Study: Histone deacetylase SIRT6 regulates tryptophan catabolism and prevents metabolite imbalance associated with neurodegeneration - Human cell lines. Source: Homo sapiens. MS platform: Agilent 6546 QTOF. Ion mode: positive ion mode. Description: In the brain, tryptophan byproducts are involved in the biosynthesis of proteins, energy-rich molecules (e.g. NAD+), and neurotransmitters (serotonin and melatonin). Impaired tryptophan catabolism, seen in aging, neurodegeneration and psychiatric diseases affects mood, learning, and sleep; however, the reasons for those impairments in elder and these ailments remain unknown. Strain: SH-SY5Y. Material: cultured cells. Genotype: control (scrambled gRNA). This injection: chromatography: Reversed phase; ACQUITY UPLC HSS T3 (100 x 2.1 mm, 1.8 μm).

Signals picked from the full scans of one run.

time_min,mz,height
4.23,516.228,4.4e5
4.23,527.219,3.7e5
4.23,292.102,1.7e5
4.23,578.302,1.2e5
4.29,233.149,1.2e5
4.34,157.083,1.7e6
4.34,59.049,1.4e5
4.34,135.101,1.2e5
4.40,146.117,7.9e5
4.40,189.123,4.8e5
4.42,234.079,1.8e5
4.52,232.154,2.9e6
4.59,508.002,1.7e5
4.67,247.128,4.9e5
4.73,261.144,4.5e5
4.90,606.918,1.4e5
4.92,232.155,1.1e7
5.26,261.131,2.0e6
5.26,239.148,2.9e5
5.26,256.175,1.6e5
5.32,249.157,2.2e6
5.32,227.175,1.5e6
5.32,475.324,8.0e5
5.32,265.131,1.4e5
5.36,157.083,4.4e5
5.42,229.154,1.7e5
5.76,122.081,2.7e5
5.78,275.110,1.2e5
5.80,183.099,1.6e5
5.82,309.663,1.7e5
5.88,298.096,2.2e6
5.97,229.154,1.6e5
6.05,261.144,1.1e6
6.17,294.144,2.1e5
6.19,335.105,6.0e5
6.30,223.107,2.2e5
6.30,234.079,1.5e5
6.36,178.133,1.6e5
6.36,140.068,1.4e5
6.47,205.099,3.7e7
6.47,206.101,1.3e7
6.47,409.188,1.1e7
6.47,188.071,1.0e7
6.47,159.091,2.8e5
6.47,431.168,1.8e5
6.47,132.080,1.4e5
6.49,227.079,6.8e5
6.49,231.170,2.2e5
6.51,318.181,2.0e6
6.51,243.053,1.6e5
6.53,261.144,1.5e6
6.53,197.128,2.1e5
6.55,114.092,3.2e7
6.55,227.176,1.8e7
6.55,136.074,1.6e7
6.55,249.157,3.0e6
6.55,152.047,2.3e5
6.55,177.099,1.4e5
6.59,281.113,1.6e5
6.65,295.128,1.4e5
6.68,305.156,1.0e6
6.68,300.201,2.4e5
6.68,283.174,1.4e5
6.72,192.069,1.9e6
6.72,214.050,1.6e6
6.72,786.163,6.6e5
6.72,439.100,4.4e5
6.72,405.111,2.8e5
6.72,808.144,2.0e5
6.72,381.527,2.0e5
6.72,174.058,1.8e5
6.72,413.141,1.6e5
6.72,230.024,1.4e5
6.72,144.065,1.3e5
6.72,451.197,1.2e5
6.72,571.786,1.2e5
6.74,348.070,4.8e5
6.80,168.174,8.3e5
6.82,709.935,3.6e6
6.82,710.078,3.5e6
6.82,828.089,3.5e6
6.82,710.221,2.7e6
6.82,709.791,2.7e6
6.82,828.423,2.5e6
6.82,827.922,2.5e6
6.82,710.364,1.7e6
6.82,993.505,1.1e6
6.82,709.648,1.1e6
6.82,993.705,1.0e6
6.82,827.754,1.0e6
6.82,621.318,9.7e5
6.82,442.146,8.4e5
6.82,221.577,8.3e5
6.82,621.444,7.8e5
6.82,993.304,7.8e5
6.82,710.507,7.7e5
6.82,993.905,7.5e5
6.82,621.193,6.3e5
6.82,621.569,6.2e5
6.82,994.106,5.2e5
6.82,244.154,4.2e5
6.82,993.103,3.2e5
6.82,621.067,2.8e5
6.82,621.819,2.4e5
6.82,295.093,1.8e5
6.82,130.050,1.7e5
6.82,901.610,1.6e5
6.82,997.900,1.5e5
6.82,998.100,1.4e5
6.82,148.060,1.3e5
6.82,621.944,1.2e5
6.91,706.512,1.1e6
6.91,988.112,6.2e5
6.93,706.083,2.3e6
6.93,706.226,2.2e6
6.93,823.595,1.9e6
6.93,706.369,1.8e6
6.93,705.939,1.7e6
6.93,823.428,1.4e6
6.93,823.929,1.4e6
6.93,617.948,6.6e5
6.93,618.073,6.5e5
6.93,705.796,6.4e5
6.93,988.312,6.0e5
6.93,823.260,5.7e5
6.93,706.655,5.4e5
6.93,617.823,5.3e5
6.93,618.199,5.2e5
6.93,824.263,5.0e5
6.93,988.513,4.7e5
6.93,987.911,4.6e5
6.93,988.713,3.0e5
6.93,617.697,2.1e5
6.93,987.711,2.0e5
6.93,618.449,1.9e5
6.93,863.604,1.1e5
6.95,160.042,2.8e5
6.95,864.034,2.1e5
6.95,864.177,2.0e5
6.95,863.891,1.9e5
6.95,178.053,1.8e5
6.95,864.320,1.6e5
6.95,863.748,1.5e5
6.95,864.463,1.3e5
6.99,245.185,2.8e5
6.99,180.102,2.0e5
6.99,140.068,1.9e5
7.01,130.159,4.3e6
7.03,349.183,4.2e5
7.03,344.227,1.6e5
7.05,295.128,9.2e5
7.05,869.318,1.2e5
7.07,869.893,5.7e5
7.07,869.750,4.8e5
7.07,869.606,3.4e5
7.07,869.462,2.0e5
7.09,870.036,6.0e5
7.09,870.179,5.5e5
7.09,870.322,4.5e5
7.09,457.111,3.8e5
7.09,870.464,3.7e5
7.09,247.144,1.2e5
7.11,472.275,2.9e5
7.13,246.171,2.5e7
7.13,153.138,4.3e5
7.13,268.151,2.2e5
7.16,258.112,1.3e5
7.18,246.206,6.2e5
7.20,190.107,1.8e5
7.20,773.329,1.2e5
7.22,220.117,2.4e5
7.22,242.099,1.5e5
7.22,273.168,1.3e5
7.24,171.099,1.6e6
7.24,149.117,3.7e5
7.24,181.066,1.7e5
7.28,200.091,4.0e5
7.28,393.209,2.6e5
7.28,388.253,1.3e5
7.30,245.186,5.3e5
7.34,346.196,1.3e5
7.36,220.118,3.0e5
7.36,242.099,1.7e5
7.41,340.259,4.3e5
7.41,262.110,1.4e5
7.41,614.289,1.2e5
7.43,362.241,1.2e6
7.43,215.125,1.2e5
7.45,377.145,3.2e5
7.45,437.235,1.9e5
7.45,266.138,1.6e5
7.45,244.657,1.2e5
7.49,245.186,6.4e5
7.51,243.133,2.1e5
7.53,209.128,1.3e5
7.57,461.253,3.1e5
7.57,160.133,2.3e5
7.59,180.065,6.7e5
7.59,202.047,1.6e5
7.62,279.170,1.4e5
7.62,481.261,1.4e5
7.64,175.034,2.2e5
7.66,335.107,1.4e7
7.66,357.087,3.8e5
7.70,203.139,1.5e5
7.72,243.133,3.4e5
7.78,241.109,4.1e5
7.78,219.112,2.7e5
7.78,279.170,1.4e5
7.80,89.507,1.8e5
7.82,258.115,2.2e5
7.84,254.102,1.7e5
7.89,81.520,1.8e5
7.91,199.094,1.5e5
7.91,120.055,1.2e5
7.95,279.170,2.2e5
7.95,64.026,1.9e5
7.95,140.068,1.9e5
7.95,868.366,1.3e5
7.97,276.126,4.5e5
7.97,288.068,1.7e5
8.01,381.101,6.3e6
8.01,761.193,1.3e6
8.01,783.174,2.6e5
8.01,160.042,2.0e5
8.01,602.157,1.2e5
8.03,260.185,1.1e5
8.07,194.081,1.9e6
8.07,216.063,6.6e5
8.07,232.037,1.2e5
8.10,991.250,3.4e5
8.10,991.313,3.2e5
8.10,991.188,3.2e5
8.10,991.376,3.1e5
8.10,991.125,2.9e5
8.10,991.438,2.4e5
8.10,991.062,2.3e5
8.10,277.118,2.3e5
8.10,933.001,2.0e5
8.10,932.942,2.0e5
8.10,933.060,2.0e5
8.10,932.883,1.8e5
8.10,990.999,1.5e5
8.10,932.824,1.3e5
8.10,174.112,1.2e5
8.12,933.119,1.6e5
8.12,933.178,1.5e5
8.22,272.131,6.1e5
8.24,204.123,2.8e5
8.24,226.105,1.3e5
8.28,260.185,2.9e5
8.35,321.598,1.2e6
8.35,642.189,3.0e5
8.37,198.127,1.2e6
8.41,291.116,2.3e5
8.47,130.159,4.4e5
8.51,515.168,6.0e5
8.51,64.026,2.6e5
8.62,309.127,4.2e6
8.62,331.108,4.5e5
8.62,377.045,3.2e5
8.62,238.107,2.1e5
8.64,355.063,3.2e6
8.64,352.132,2.5e5
8.68,353.118,1.9e7
8.68,375.098,1.3e6
8.68,727.206,5.0e5
8.68,705.225,4.5e5
8.68,391.072,1.9e5
8.68,356.116,1.7e5
8.68,683.216,1.2e5
8.70,335.105,7.1e5
8.85,218.211,2.4e5
8.87,486.135,1.6e5
8.89,287.232,1.3e5
8.99,185.115,9.5e6
8.99,163.133,3.0e6
8.99,180.159,5.9e5
8.99,107.070,3.3e5
8.99,201.088,1.9e5
9.01,160.043,4.6e5
9.01,357.087,3.5e5
9.01,335.105,3.2e5
9.18,351.100,2.3e5
9.18,197.115,1.9e5
9.24,229.141,2.6e5
9.29,186.221,1.7e5
9.35,241.068,2.0e6
9.35,236.113,6.8e5
9.35,159.065,5.4e5
9.35,257.042,2.0e5
9.37,456.127,1.6e7
9.37,478.107,1.2e6
9.37,933.225,7.7e5
9.37,494.080,1.5e5
9.37,297.090,1.4e5
9.41,273.167,1.6e5
9.41,205.060,1.6e5
9.49,207.099,1.7e5
9.54,130.123,1.4e5
9.64,161.096,7.7e5
9.64,179.106,2.2e5
9.64,140.068,1.8e5
9.85,425.137,1.5e5
9.87,246.242,1.2e5
9.95,528.179,5.1e5
9.95,550.161,3.2e5
9.95,353.116,1.3e5
9.97,163.075,1.1e5
10.08,367.132,7.4e5
10.08,687.214,1.2e5
10.20,335.107,1.4e7
10.20,357.089,1.2e7
10.20,691.187,1.1e7
10.20,160.043,4.3e6
10.20,176.070,1.1e6
10.20,373.061,1.1e6
10.20,352.132,1.0e6
10.20,494.141,9.2e5
10.20,380.163,5.9e5
10.20,510.168,4.3e5
10.20,713.167,3.5e5
10.20,669.203,3.2e5
10.20,707.159,1.6e5
10.33,528.179,1.6e5
10.37,266.172,3.1e5
10.37,244.190,2.9e5
10.46,144.138,2.5e5
10.62,200.164,1.6e5
10.77,274.274,1.2e5
10.81,213.146,4.8e5
10.81,191.164,1.5e5
10.87,290.268,1.2e5
10.98,343.295,1.6e5
11.14,345.086,2.5e5
11.17,207.135,4.4e5
11.17,185.153,1.6e5
11.23,227.125,3.0e5
11.25,158.154,1.7e5
11.48,158.154,3.2e5
11.48,272.258,1.4e5
11.50,172.169,1.1e6
11.62,158.154,7.8e5
11.71,271.187,1.7e5
11.75,214.089,1.3e5
11.98,309.130,1.3e5
12.02,657.233,1.8e5
12.04,172.169,6.1e5
12.19,258.279,1.8e5
12.23,304.299,2.7e5
12.44,398.241,2.8e6
12.44,421.317,2.5e6
12.44,393.286,2.3e6
12.44,376.259,6.8e5
12.44,773.492,4.1e5
12.44,414.214,2.5e5
12.69,111.020,2.2e5
12.69,288.253,1.4e5
12.69,310.235,1.3e5
12.71,90.507,7.8e5
12.73,209.190,3.3e5
12.79,91.504,3.1e5
12.94,332.330,1.5e5
13.07,284.331,8.6e5
13.07,65.019,1.6e5
13.11,184.985,1.6e5
13.13,337.234,1.3e5
13.21,64.016,6.1e6
13.38,214.216,1.3e5
13.42,299.182,1.3e5
13.46,140.068,4.0e5
13.50,64.026,3.0e5
13.53,105.042,1.6e5
13.55,200.200,1.5e5
13.73,312.362,5.5e5
13.80,370.201,1.6e5
13.80,347.124,1.4e5
13.92,313.234,3.0e5
13.92,790.557,1.9e5
13.92,336.310,1.7e5
13.92,357.260,1.2e5
14.05,243.135,1.7e5
14.05,266.211,1.5e5
14.13,235.169,1.3e5
14.28,322.237,4.4e5
14.38,269.208,1.3e5
14.53,219.174,1.9e5
14.55,281.172,2.4e6
14.55,259.190,7.8e5
14.55,304.248,5.0e5
14.55,213.148,1.5e5
14.72,144.982,4.4e5
14.72,301.140,2.9e5
14.72,279.158,1.7e5
14.72,124.087,1.7e5
14.72,324.216,1.6e5
14.78,60.044,4.0e5
14.84,90.976,1.4e5
14.86,270.242,2.0e5
15.30,425.214,5.7e5
